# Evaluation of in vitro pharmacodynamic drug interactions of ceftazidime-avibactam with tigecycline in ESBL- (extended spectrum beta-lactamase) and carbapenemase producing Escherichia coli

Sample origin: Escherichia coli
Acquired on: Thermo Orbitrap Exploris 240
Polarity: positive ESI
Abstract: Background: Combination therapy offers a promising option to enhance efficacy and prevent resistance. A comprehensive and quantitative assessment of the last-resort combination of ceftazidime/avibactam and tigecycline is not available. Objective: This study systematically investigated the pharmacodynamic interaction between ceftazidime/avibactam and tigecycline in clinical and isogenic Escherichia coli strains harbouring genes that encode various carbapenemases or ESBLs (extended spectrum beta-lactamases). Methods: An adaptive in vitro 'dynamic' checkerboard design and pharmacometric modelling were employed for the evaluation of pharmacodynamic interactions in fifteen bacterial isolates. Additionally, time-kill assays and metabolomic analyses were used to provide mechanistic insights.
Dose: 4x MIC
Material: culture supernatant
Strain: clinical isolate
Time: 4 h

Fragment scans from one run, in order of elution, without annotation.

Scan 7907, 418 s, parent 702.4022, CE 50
Top, 50-100%	593.1221,550.6205,323.6914,254.1713

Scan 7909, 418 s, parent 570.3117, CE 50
Top, 50-100%	110.0712,70.0651
High, 15-50%	330.9904,269.1609,122.0346,109.9030,86.0965,63.9787

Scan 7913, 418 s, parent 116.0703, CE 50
Top, 50-100%	70.0650
High, 15-50%	116.0705

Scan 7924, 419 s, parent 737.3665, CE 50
Top, 50-100%	380.1791
High, 15-50%	575.7224,494.5389,151.1021

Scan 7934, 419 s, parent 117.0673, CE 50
Top, 50-100%	71.0683
High, 15-50%	70.0650

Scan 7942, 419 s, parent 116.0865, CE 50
Top, 50-100%	70.0650

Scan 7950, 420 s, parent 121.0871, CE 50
Top, 50-100%	74.0784
High, 15-50%	121.0864
Mid, 4-15%	104.0573

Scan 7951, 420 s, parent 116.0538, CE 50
Top, 50-100%	70.0650

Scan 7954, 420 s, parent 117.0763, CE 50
Top, 50-100%	71.0683
High, 15-50%	117.0740,70.0650

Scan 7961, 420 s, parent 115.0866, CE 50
Top, 50-100%	70.0650

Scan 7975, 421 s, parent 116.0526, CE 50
Top, 50-100%	70.0650

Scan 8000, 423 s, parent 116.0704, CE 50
Top, 50-100%	70.0650
High, 15-50%	116.0705

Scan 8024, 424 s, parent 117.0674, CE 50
Top, 50-100%	71.0683
High, 15-50%	70.0650

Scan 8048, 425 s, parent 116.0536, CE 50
Top, 50-100%	70.0650

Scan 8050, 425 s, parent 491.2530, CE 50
Top, 50-100%	420.1482
High, 15-50%	214.2502,111.9516

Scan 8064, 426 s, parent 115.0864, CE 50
Top, 50-100%	70.0650

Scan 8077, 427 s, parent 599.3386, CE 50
Top, 50-100%	70.0651
High, 15-50%	390.0810,326.6599
Mid, 4-15%	211.2044

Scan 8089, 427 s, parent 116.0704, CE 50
Top, 50-100%	70.0650
High, 15-50%	116.0705

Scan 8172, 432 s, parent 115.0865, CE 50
Top, 50-100%	70.0650
Mid, 4-15%	115.0868

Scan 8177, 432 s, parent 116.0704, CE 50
Top, 50-100%	70.0650
High, 15-50%	116.0704

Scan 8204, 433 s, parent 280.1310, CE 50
Top, 50-100%	70.0650
High, 15-50%	71.0683

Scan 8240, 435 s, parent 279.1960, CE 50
Top, 50-100%	70.0650

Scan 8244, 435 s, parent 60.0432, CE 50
Top, 50-100%	60.0443
High, 15-50%	43.0178,42.0337
Low, 0-4%	51.5495,44.1799

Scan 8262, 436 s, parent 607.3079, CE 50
Top, 50-100%	228.4288
High, 15-50%	228.3822,228.3361,157.7435,155.3845,70.0650,66.8364,65.1059
Mid, 4-15%	311.8967

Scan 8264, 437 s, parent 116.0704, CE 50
Top, 50-100%	70.0650
High, 15-50%	116.0705

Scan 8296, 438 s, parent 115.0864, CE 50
Top, 50-100%	70.0650
Mid, 4-15%	115.0865

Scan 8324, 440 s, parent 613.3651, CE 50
Top, 50-100%	70.0650
High, 15-50%	532.8392,124.8880
Mid, 4-15%	169.1318

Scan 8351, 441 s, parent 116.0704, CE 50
Top, 50-100%	70.0650
High, 15-50%	116.0704

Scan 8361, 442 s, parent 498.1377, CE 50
Top, 50-100%	84.9112
High, 15-50%	70.0653

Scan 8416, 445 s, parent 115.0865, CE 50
Top, 50-100%	70.0651
Mid, 4-15%	115.0865

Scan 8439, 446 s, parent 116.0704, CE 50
Top, 50-100%	70.0650
High, 15-50%	116.0704

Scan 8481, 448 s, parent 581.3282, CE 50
Top, 50-100%	429.1342,292.1658,275.1389,197.8315,84.0808
High, 15-50%	109.8489

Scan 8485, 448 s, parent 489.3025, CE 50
Top, 50-100%	86.0965,70.0651
High, 15-50%	476.7059,377.4467,372.8246,236.7839,90.0430

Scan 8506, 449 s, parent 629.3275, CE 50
Top, 50-100%	228.4276
High, 15-50%	228.3959
Mid, 4-15%	502.8481,151.6662,86.6933,74.5441

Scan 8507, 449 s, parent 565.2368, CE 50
Top, 50-100%	565.2405,228.4048
High, 15-50%	447.3829,78.5824,67.5785,61.2337,59.7414

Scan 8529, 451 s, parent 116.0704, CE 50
Top, 50-100%	70.0650
High, 15-50%	116.0705

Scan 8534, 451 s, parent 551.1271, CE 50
Top, 50-100%	295.0454
High, 15-50%	228.4171
Mid, 4-15%	251.0196,193.9978

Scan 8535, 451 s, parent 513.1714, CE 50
Top, 50-100%	228.4096
Mid, 4-15%	290.3789,228.4403,167.3945,135.9930,95.0119,71.6614,68.9379,55.3284

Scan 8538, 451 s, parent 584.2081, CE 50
Top, 50-100%	228.4327,228.4005
High, 15-50%	476.2442,173.1704,94.5004,73.5361,69.9265

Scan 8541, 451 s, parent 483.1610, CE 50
Top, 50-100%	228.4180
High, 15-50%	110.0714
Mid, 4-15%	185.7398,114.9599,63.5393,62.8470

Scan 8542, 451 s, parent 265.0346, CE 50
Top, 50-100%	228.4288,120.0806
High, 15-50%	228.3967,72.0807
Mid, 4-15%	121.5206,98.3426,96.3263,82.7665,50.4203

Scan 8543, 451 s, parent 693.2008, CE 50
Top, 50-100%	228.4210
High, 15-50%	228.4798,228.3757
Mid, 4-15%	228.3249,198.5296,145.7415,114.4420,113.0666,108.8578,78.6509

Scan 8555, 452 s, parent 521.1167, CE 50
Top, 50-100%	295.0465,265.0359,228.4304
High, 15-50%	253.9479,228.3992,116.6255,87.7583,72.7642,66.7997

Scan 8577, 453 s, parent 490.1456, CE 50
Top, 50-100%	490.1471
High, 15-50%	480.8526,201.9280,140.0423

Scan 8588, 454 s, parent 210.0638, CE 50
Top, 50-100%	106.4105,80.6283,69.9511,56.0502,54.9174

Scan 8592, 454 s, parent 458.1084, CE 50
Top, 50-100%	228.4173
High, 15-50%	458.1107,243.9172
Mid, 4-15%	183.6268,91.2332,65.4152,52.2566

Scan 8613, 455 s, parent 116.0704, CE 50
Top, 50-100%	70.0650
High, 15-50%	116.0704

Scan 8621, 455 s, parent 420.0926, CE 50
Top, 50-100%	228.4102
Mid, 4-15%	353.6964,279.3770,228.4413,67.9606,64.0273,50.5674

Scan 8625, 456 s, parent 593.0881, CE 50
Top, 50-100%	228.4229
High, 15-50%	185.5985,136.6850,130.8714,92.9711,91.2925,81.9759

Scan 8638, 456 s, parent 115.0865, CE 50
Top, 50-100%	70.0650
Mid, 4-15%	115.0867

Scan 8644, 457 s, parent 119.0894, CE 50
Top, 50-100%	91.0541
Mid, 4-15%	73.0840,65.0384

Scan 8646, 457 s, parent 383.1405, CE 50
Top, 50-100%	174.1320,173.1298,110.0710,74.0601,72.0809
High, 15-50%	233.1798,117.0336,116.9623

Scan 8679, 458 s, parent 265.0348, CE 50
Top, 50-100%	228.4348,228.4015,120.0806
High, 15-50%	157.3550,95.8245,72.0807
Mid, 4-15%	214.2511,196.3390,102.8415,87.7344,65.1343,59.5219

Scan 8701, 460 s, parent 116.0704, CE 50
Top, 50-100%	70.0650
High, 15-50%	116.0705

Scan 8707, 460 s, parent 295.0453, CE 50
Top, 50-100%	228.4029,120.0805
High, 15-50%	228.4359,70.6903
Mid, 4-15%	196.4678,148.6719,136.0753,70.4166,57.7943,50.0123

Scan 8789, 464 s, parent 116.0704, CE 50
Top, 50-100%	70.0650
High, 15-50%	116.0705

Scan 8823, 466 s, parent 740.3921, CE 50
Top, 50-100%	155.0822,127.0867
High, 15-50%	456.7518,456.6567,286.1740,228.2721,183.1494

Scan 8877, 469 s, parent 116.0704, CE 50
Top, 50-100%	70.0650
High, 15-50%	116.0705

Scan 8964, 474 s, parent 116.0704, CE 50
Top, 50-100%	70.0650
High, 15-50%	116.0705

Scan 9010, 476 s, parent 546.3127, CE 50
Top, 50-100%	70.0652
High, 15-50%	516.1481,331.3178,225.1106

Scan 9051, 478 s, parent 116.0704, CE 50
Top, 50-100%	70.0650
High, 15-50%	116.0704

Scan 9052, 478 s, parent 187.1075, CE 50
Top, 50-100%	70.0650

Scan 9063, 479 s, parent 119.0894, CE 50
Top, 50-100%	91.0542,73.0841
High, 15-50%	94.5908,87.7829,75.7268,72.0808,68.2061,66.3863,52.4106,42.2179

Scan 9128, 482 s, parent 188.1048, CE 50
Top, 50-100%	71.0683,70.0650

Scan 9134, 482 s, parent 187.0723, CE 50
Top, 50-100%	70.0650

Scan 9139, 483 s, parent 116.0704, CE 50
Top, 50-100%	70.0650
High, 15-50%	116.0704

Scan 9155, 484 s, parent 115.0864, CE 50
Top, 50-100%	70.0650
Mid, 4-15%	115.0869

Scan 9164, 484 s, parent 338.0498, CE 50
Top, 50-100%	228.4173
Mid, 4-15%	134.8974,93.9874,73.5018,65.9603

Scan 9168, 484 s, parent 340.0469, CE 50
Top, 50-100%	279.8397,110.0714,107.1380,78.0160,70.0651

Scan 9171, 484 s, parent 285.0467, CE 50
Top, 50-100%	228.4117
High, 15-50%	182.6791,148.6102,140.1436,117.7285,114.8800,84.0805,82.1865

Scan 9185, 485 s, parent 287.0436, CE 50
Top, 50-100%	228.4304
High, 15-50%	228.3990,148.4035,142.0864,102.9480,70.0650

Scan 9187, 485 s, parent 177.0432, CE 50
Top, 50-100%	123.9328,93.2999,50.1152,48.3051,45.7666

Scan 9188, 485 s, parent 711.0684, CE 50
Top, 50-100%	228.4173
High, 15-50%	439.3689,398.7739,87.4284
Mid, 4-15%	179.0431,147.6431

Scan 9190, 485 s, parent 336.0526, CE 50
Top, 50-100%	169.1346,74.0600,56.0494
High, 15-50%	232.1266,152.2008,123.1127
